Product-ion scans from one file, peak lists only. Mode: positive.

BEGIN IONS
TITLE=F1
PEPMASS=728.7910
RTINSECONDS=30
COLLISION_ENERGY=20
106.9498 2
122.9239 34
174.9374 3
190.9113 12
226.9509 4
236.9044 20
242.9249 21
258.8989 42
274.8728 11
288.9183 11
304.8928 91
305.8936 6
320.8680 100
321.8682 5
326.8861 2
356.9056 3
372.8804 13
388.8556 7
394.8744 2
424.8937 3
440.8686 10
456.8434 5
END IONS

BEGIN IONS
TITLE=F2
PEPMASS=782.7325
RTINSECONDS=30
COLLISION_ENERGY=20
122.9206 14
190.9084 7
206.8825 6
242.9223 6
258.8962 63
259.8998 1
274.8703 100
275.8736 2
290.8443 10
326.8841 11
342.8581 27
343.0225 1
358.8321 8
358.9968 1
378.8977 2
394.8718 24
410.8459 46
411.8492 1
426.8199 13
462.8596 5
478.8336 13
494.8076 6
END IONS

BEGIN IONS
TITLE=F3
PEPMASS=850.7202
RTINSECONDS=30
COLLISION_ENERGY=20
122.9234 45
190.9108 30
206.8849 15
230.0292 4
242.9244 11
246.0034 4
258.8983 84
271.9510 4
274.8723 100
290.8464 9
325.9515 3
326.8859 12
342.8598 22
342.9884 3
358.8337 5
378.8995 4
394.8733 28
410.8473 37
426.8213 8
462.8606 5
478.8347 9
494.8090 3
END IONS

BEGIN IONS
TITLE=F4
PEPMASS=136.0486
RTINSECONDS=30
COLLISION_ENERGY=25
58.9534 1
91.0546 8
100.0254 1
107.9435 1
117.9907 3
131.0191 1
136.0485 100
END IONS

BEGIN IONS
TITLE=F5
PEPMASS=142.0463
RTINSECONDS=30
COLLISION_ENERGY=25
72.9370 3
82.0137 2
83.0091 3
100.0243 5
101.0083 9
101.0198 22
113.9636 8
115.9701 5
118.0346 4
119.0192 28
119.0303 100
124.0354 3
124.9752 5
125.0196 11
125.0782 2
126.9204 3
127.1670 3
137.0408 21
140.0031 3
142.0461 10
END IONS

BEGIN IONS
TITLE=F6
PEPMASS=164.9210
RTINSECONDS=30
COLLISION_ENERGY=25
62.9820 25
164.9213 100
END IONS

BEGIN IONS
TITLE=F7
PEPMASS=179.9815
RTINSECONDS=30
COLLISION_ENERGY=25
82.0141 30
100.0247 100
105.0338 8
114.0405 2
118.0353 11
120.9541 1
138.9645 10
156.9751 95
161.9805 13
170.9906 2
174.9856 23
END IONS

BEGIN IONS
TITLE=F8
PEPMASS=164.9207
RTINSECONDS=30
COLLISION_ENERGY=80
51.9883 2
56.9648 6
58.9979 2
62.9819 100
64.9963 1
67.9250 1
70.9432 1
77.0086 2
119.0300 3
120.0141 2
127.9777 2
137.0297 2
137.0406 8
155.0069 2
155.8495 2
158.9717 2
END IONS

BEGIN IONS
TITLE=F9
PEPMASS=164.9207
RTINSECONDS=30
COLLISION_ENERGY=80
56.9649 7
58.9978 4
62.9819 100
76.9284 2
77.0083 6
80.0494 2
91.0543 2
95.0189 2
96.0446 2
99.8530 1
105.0034 4
106.8658 2
107.0081 2
115.0542 2
119.0189 2
119.0303 3
126.0690 2
137.0294 2
137.0409 8
155.0070 3
END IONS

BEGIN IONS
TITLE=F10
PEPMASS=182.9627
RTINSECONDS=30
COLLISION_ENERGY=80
56.9424 1
56.9650 8
58.9980 9
64.9725 2
68.9823 3
72.9373 2
77.0086 4
80.9674 1
84.9599 1
86.9929 10
98.9780 6
105.0035 11
114.9554 1
116.9885 22
130.9330 1
132.9661 3
134.9990 100
144.9836 1
149.0146 1
153.0096 25
162.9940 6
END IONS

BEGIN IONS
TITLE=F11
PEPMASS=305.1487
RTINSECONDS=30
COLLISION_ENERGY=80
56.9649 9
84.9599 14
103.0243 7
105.0035 6
107.0010 4
118.9861 14
119.0304 15
121.0279 11
132.9660 5
134.9636 4
134.9991 11
135.9998 8
136.9965 100
146.9809 31
155.0071 17
162.9939 9
163.9949 6
164.0073 6
164.9914 90
192.9540 7
192.9874 10
220.9844 5
END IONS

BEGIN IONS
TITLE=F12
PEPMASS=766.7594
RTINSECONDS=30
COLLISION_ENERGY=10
122.9221 12
190.9097 6
242.9233 5
258.8973 17
274.8714 18
342.8589 6
378.8986 3
394.8725 12
410.8466 16
462.8602 33
478.8342 100
479.8374 3
494.8082 37
530.8481 10
546.8219 30
562.7960 9
598.8348 4
614.8094 38
630.7838 36
682.7970 13
698.7709 6
766.7600 5
END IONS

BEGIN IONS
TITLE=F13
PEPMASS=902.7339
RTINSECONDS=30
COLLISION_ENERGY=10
122.9217 76
190.9094 30
206.8834 21
242.9230 17
258.8970 82
274.8710 100
276.8689 13
394.8722 20
410.8462 25
462.8601 40
478.8340 58
494.8082 17
530.8475 14
546.8214 25
598.8345 27
614.8094 82
630.7826 40
666.8239 16
682.7970 46
698.7715 17
750.7846 50
766.7592 46
END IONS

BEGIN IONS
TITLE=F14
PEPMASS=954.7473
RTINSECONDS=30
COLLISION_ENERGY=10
122.9233 85
124.9214 10
190.9109 35
206.8848 13
242.9244 54
258.8983 100
260.8961 11
274.8723 60
276.8708 11
378.8997 8
394.8734 22
410.8470 10
462.8607 16
530.8484 13
546.8218 9
598.8360 9
666.8232 15
682.7975 16
734.8110 14
750.7846 9
802.7989 8
818.7715 13
END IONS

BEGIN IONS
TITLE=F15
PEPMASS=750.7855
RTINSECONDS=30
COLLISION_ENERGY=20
106.9499 2
122.9239 28
174.9374 4
190.9113 18
206.8854 3
226.9510 5
242.9249 37
258.8989 100
259.9025 2
274.8729 30
310.9125 5
326.8864 29
342.8604 17
343.0251 2
362.9262 2
378.9000 22
394.8739 66
395.8775 2
410.8479 20
446.8873 7
462.8615 22
478.8354 10
END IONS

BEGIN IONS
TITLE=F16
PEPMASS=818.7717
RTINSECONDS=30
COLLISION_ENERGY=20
122.9219 28
174.9355 3
190.9095 13
206.8836 3
226.9493 2
242.9232 34
258.8972 95
274.8712 33
310.9109 6
326.8849 24
342.8589 10
378.8986 35
394.8725 100
395.8759 3
410.8465 37
446.8862 26
462.8601 72
478.8342 26
514.8740 3
530.8481 10
546.8225 5
598.8357 2
END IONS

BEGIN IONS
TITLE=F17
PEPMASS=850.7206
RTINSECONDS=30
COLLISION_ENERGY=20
122.9202 25
190.9081 9
206.8822 8
242.9219 5
258.8959 48
274.8700 79
290.8440 10
326.8837 14
342.8578 30
358.8318 8
378.8975 4
394.8715 53
410.8456 100
426.8195 31
462.8593 35
478.8333 94
494.8073 42
530.8473 5
546.8213 15
562.7955 9
614.8094 4
630.7828 3
END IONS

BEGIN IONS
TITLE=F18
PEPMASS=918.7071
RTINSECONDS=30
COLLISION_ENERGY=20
122.9198 62
124.9180 6
190.9076 13
206.8816 12
242.9214 6
258.8954 36
274.8696 47
290.8436 5
326.8834 11
342.8573 23
358.8313 7
394.8710 47
410.8451 77
426.8192 20
462.8588 48
478.8329 100
494.8070 43
530.8469 11
546.8209 28
562.7948 14
614.8084 10
630.7825 6
END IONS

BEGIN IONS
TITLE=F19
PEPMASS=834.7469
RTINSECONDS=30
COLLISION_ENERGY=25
106.9496 2
122.9236 47
174.9372 3
190.9111 28
206.8851 9
226.9509 1
242.9247 26
258.8987 100
259.9022 2
274.8727 61
275.8761 1
290.8467 2
310.9122 2
326.8862 15
342.8602 13
343.0247 2
378.8999 8
394.8737 28
410.8477 16
446.8872 2
462.8613 6
478.8351 5
END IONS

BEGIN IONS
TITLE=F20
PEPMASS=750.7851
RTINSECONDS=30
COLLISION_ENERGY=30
106.9484 3
122.9223 43
124.9203 1
174.9360 5
190.9100 19
206.8839 3
226.9497 5
242.9236 49
258.8976 100
259.9009 2
274.8716 24
310.9112 2
326.8853 6
342.8592 2
378.8989 4
394.8730 7
410.8469 2
461.9401 1
END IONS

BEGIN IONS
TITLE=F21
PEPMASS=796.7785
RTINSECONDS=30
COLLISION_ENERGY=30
106.9497 5
122.9236 69
174.9372 6
190.9111 18
206.8851 3
226.9508 5
236.9041 32
237.9052 3
242.9247 31
252.8818 2
258.8986 42
272.9437 3
274.8726 9
288.9181 22
304.8929 100
305.8932 7
320.8679 68
321.8687 3
356.9056 3
372.8803 8
388.8558 3
440.8687 4
END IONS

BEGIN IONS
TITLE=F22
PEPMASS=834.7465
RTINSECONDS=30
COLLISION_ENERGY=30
106.9493 3
122.9233 66
174.9369 5
190.9108 34
206.8849 10
207.0495 2
226.9504 2
242.9244 34
258.8984 100
259.9019 2
274.8725 50
290.8464 1
310.9121 1
326.8861 7
342.8601 4
343.0247 2
378.8998 4
394.8736 9
410.8476 4
462.8613 1
END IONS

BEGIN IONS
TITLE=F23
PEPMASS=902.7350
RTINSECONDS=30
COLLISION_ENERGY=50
90.9752 1
106.9492 6
122.9231 100
158.9627 1
174.9366 5
190.9106 15
191.0754 1
206.8846 3
207.0494 2
226.9502 1
242.9242 8
258.8982 7
274.8721 2
END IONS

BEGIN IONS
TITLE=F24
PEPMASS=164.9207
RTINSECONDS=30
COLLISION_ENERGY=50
62.9819 100
END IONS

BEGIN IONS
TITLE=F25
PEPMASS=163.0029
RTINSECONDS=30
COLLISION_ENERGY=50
56.9649 73
74.9756 1
84.9599 100
91.0544 1
98.9868 5
102.9705 21
103.0174 1
107.0493 1
116.9886 13
117.0575 2
120.9810 7
121.0169 1
121.0279 5
130.0654 2
134.9260 4
134.9637 3
134.9991 75
144.9834 8
149.0148 1
152.9365 2
152.9742 1
153.0097 11
END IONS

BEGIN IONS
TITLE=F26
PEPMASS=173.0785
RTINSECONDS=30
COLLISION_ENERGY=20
84.9600 3
85.0137 6
90.9479 2
103.0243 39
105.0035 2
121.0348 7
129.0400 3
131.0858 3
134.9991 7
144.9835 12
145.0348 3
147.0505 20
149.0230 5
149.9613 2
150.0260 4
153.0097 2
154.9678 2
155.0191 2
162.9586 2
162.9940 61
165.0610 4
173.0787 100
END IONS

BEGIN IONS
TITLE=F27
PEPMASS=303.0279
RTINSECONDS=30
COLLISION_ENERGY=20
182.9630 1
188.9561 2
200.9735 8
206.9292 1
215.0004 4
218.9841 16
233.0110 20
242.9510 2
242.9954 47
243.9966 1
256.9311 12
260.9642 2
261.0059 100
262.0070 2
274.9043 1
274.9417 7
275.0340 4
284.9260 4
END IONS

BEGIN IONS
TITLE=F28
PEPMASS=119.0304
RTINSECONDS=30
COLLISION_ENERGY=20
83.0093 1
91.0544 1
101.0199 14
115.9706 2
119.0305 100
END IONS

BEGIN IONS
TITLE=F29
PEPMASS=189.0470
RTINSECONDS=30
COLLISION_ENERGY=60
56.9650 8
58.9980 2
77.0086 2
83.0093 3
84.9599 4
86.9929 3
101.0198 22
102.0038 1
105.0035 7
119.0303 100
120.0310 1
132.9661 3
133.0461 2
137.0410 11
END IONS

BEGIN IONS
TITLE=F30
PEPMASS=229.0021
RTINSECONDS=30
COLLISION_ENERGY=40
56.9650 7
84.9599 6
134.9992 5
144.9834 2
155.0017 7
158.0664 4
159.0673 14
160.9610 3
162.9940 6
170.9966 3
173.0122 7
177.0781 3
187.0629 4
189.0075 3
190.9352 4
190.9565 34
190.9889 4
200.9191 3
200.9409 41
201.0076 3
208.9671 16
218.9514 100
END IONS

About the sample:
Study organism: Homo sapiens
Project: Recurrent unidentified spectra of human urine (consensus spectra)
